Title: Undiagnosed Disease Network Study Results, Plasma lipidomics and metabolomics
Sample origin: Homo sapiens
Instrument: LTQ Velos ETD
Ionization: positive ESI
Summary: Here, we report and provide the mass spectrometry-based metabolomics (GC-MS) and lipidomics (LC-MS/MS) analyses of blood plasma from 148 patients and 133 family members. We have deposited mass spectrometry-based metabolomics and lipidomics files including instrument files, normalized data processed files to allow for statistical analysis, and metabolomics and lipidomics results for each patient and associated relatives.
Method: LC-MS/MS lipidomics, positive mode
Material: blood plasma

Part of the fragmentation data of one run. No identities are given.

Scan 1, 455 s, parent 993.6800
478.391 (12), 479.380 (15), 480.443 (8), 496.418 (76), 497.388 (100), 498.356 (43), 510.396 (5), 511.418 (6), 512.391 (3), 599.473 (26), 600.495 (45), 601.474 (26)

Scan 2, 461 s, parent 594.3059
184.050 (11), 295.218 (3), 431.209 (3), 464.357 (3), 475.358 (10), 478.311 (13), 533.673 (7), 534.348 (100), 535.295 (32), 557.497 (6), 558.676 (4), 575.520 (23), 576.522 (29), 577.369 (6)

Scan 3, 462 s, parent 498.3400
104.107 (42), 105.110 (13), 184.073 (100), 185.077 (40), 186.077 (26), 315.278 (3), 480.333 (13), 498.345 (26)

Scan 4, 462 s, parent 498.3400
104.090 (8), 105.089 (3), 184.064 (34), 185.065 (12), 186.078 (4), 479.381 (100), 480.346 (69)

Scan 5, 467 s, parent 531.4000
104.107 (40), 105.110 (13), 184.073 (100), 185.077 (36), 186.077 (21), 512.391 (6), 513.394 (10), 531.404 (17)

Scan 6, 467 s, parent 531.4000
184.078 (28), 185.108 (9), 186.080 (3), 511.613 (3), 512.518 (100), 513.478 (63)

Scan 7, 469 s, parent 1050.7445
104.107 (59), 125.000 (2), 184.073 (100), 258.110 (3), 504.344 (11), 511.388 (11), 522.355 (60), 523.358 (3), 529.398 (61)

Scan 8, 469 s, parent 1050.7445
504.400 (14), 511.438 (14), 522.410 (100), 523.397 (3), 528.718 (7), 529.448 (97), 536.382 (7), 543.445 (7), 625.504 (39), 631.778 (3), 632.574 (37), 991.840 (3)

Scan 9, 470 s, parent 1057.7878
104.107 (56), 184.073 (93), 258.109 (3), 346.333 (2), 511.387 (19), 528.393 (2), 529.398 (100), 530.396 (2)

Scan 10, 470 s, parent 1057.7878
511.457 (15), 528.657 (4), 529.488 (100), 530.449 (3), 543.491 (7), 632.575 (39)

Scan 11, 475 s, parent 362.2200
97.129 (11), 99.096 (20), 101.115 (11), 111.098 (9), 113.048 (14), 123.159 (8), 157.075 (12), 181.195 (6), 232.113 (12), 302.145 (7), 327.221 (12), 343.371 (9), 344.311 (36), 345.236 (100)

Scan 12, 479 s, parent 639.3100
337.023 (3), 338.026 (3), 393.086 (6), 394.089 (10), 395.092 (7), 470.119 (3), 471.122 (3), 525.178 (4), 526.183 (19), 527.186 (30), 581.242 (3), 582.245 (36), 583.248 (100), 639.311 (16)

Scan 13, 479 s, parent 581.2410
147.117 (5), 239.047 (5), 295.109 (3), 337.023 (29), 393.086 (46), 469.118 (20), 525.180 (85), 526.184 (5), 581.242 (100)

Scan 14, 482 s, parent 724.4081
482.497 (17), 593.396 (18), 594.453 (21), 621.114 (18), 622.148 (33), 663.555 (18), 664.438 (32), 665.486 (24), 680.649 (33), 689.409 (37), 705.515 (36), 706.520 (97), 707.544 (100), 716.066 (17)

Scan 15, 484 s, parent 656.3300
133.086 (72), 147.117 (53), 154.922 (41), 171.801 (42), 184.073 (100), 230.933 (40), 269.247 (67), 370.175 (43), 473.318 (84), 513.243 (53), 525.158 (57), 600.274 (87), 618.813 (47), 639.311 (82)

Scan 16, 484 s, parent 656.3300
526.274 (2), 597.371 (3), 600.326 (7), 621.477 (3), 638.522 (10), 639.368 (100)

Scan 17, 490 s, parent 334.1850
97.041 (27), 99.058 (20), 101.134 (16), 109.084 (13), 111.114 (12), 113.022 (23), 141.076 (12), 157.036 (20), 169.008 (30), 171.119 (37), 215.195 (20), 299.208 (16), 316.226 (69), 317.162 (100)

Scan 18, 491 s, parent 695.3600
184.156 (30), 307.311 (15), 407.282 (14), 507.437 (15), 565.375 (62), 597.480 (19), 607.380 (29), 621.474 (15), 635.457 (48), 637.386 (43), 651.434 (20), 676.481 (17), 677.643 (100), 678.547 (31)

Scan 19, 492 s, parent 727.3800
369.182 (9), 557.209 (4), 613.267 (36), 669.330 (100), 670.205 (2), 727.383 (40)

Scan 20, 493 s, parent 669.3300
181.026 (21), 189.031 (3), 227.047 (3), 245.093 (8), 283.109 (13), 313.119 (33), 339.172 (3), 353.187 (3), 369.182 (100), 383.198 (4), 501.143 (5), 557.206 (54), 613.268 (82), 669.331 (33)

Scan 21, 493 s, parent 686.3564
91.876 (4), 133.086 (4), 184.073 (18), 189.030 (9), 226.062 (13), 230.094 (26), 241.061 (15), 245.093 (28), 248.268 (4), 386.208 (100), 401.207 (81), 457.145 (6), 569.919 (4), 613.267 (6)

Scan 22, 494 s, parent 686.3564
386.247 (9), 401.235 (7), 651.433 (4), 668.824 (9), 669.502 (100)

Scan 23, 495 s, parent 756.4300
133.086 (3), 165.000 (3), 369.182 (10), 409.145 (2), 448.969 (2), 499.396 (3), 526.841 (3), 596.874 (3), 601.451 (3), 613.268 (46), 637.200 (3), 649.667 (3), 669.330 (100), 756.430 (19)

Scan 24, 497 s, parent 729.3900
669.359 (13), 670.387 (88), 671.389 (100), 672.035 (3), 711.501 (4)

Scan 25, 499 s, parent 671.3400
181.026 (5), 283.109 (4), 313.118 (8), 314.122 (10), 369.182 (33), 370.185 (49), 371.187 (28), 557.205 (6), 558.208 (23), 559.211 (29), 613.266 (7), 614.270 (64), 615.274 (100), 671.331 (81)

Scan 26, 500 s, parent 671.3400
369.232 (4), 370.199 (5), 371.226 (2), 558.298 (6), 559.293 (3), 613.506 (15), 614.401 (100), 615.303 (57)

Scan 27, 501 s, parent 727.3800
202.160 (2), 281.325 (3), 369.181 (9), 410.116 (3), 465.708 (4), 557.204 (4), 613.268 (31), 669.329 (100), 727.382 (33)

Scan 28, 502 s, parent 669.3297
181.026 (21), 189.031 (3), 227.046 (3), 245.093 (8), 283.109 (13), 313.119 (32), 339.172 (3), 353.187 (3), 369.182 (100), 383.198 (3), 501.143 (5), 557.206 (53), 613.268 (80), 669.330 (33)

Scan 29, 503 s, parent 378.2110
99.119 (41), 111.108 (21), 115.047 (31), 123.142 (27), 141.096 (28), 142.171 (17), 151.152 (47), 157.162 (33), 195.176 (21), 248.072 (32), 318.348 (24), 319.294 (95), 360.267 (100), 361.215 (85)

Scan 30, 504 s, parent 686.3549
184.057 (8), 380.966 (6), 431.172 (9), 468.288 (9), 498.331 (6), 556.457 (10), 571.474 (9), 626.575 (9), 627.497 (16), 628.427 (12), 651.625 (21), 667.602 (14), 668.632 (27), 669.528 (100)
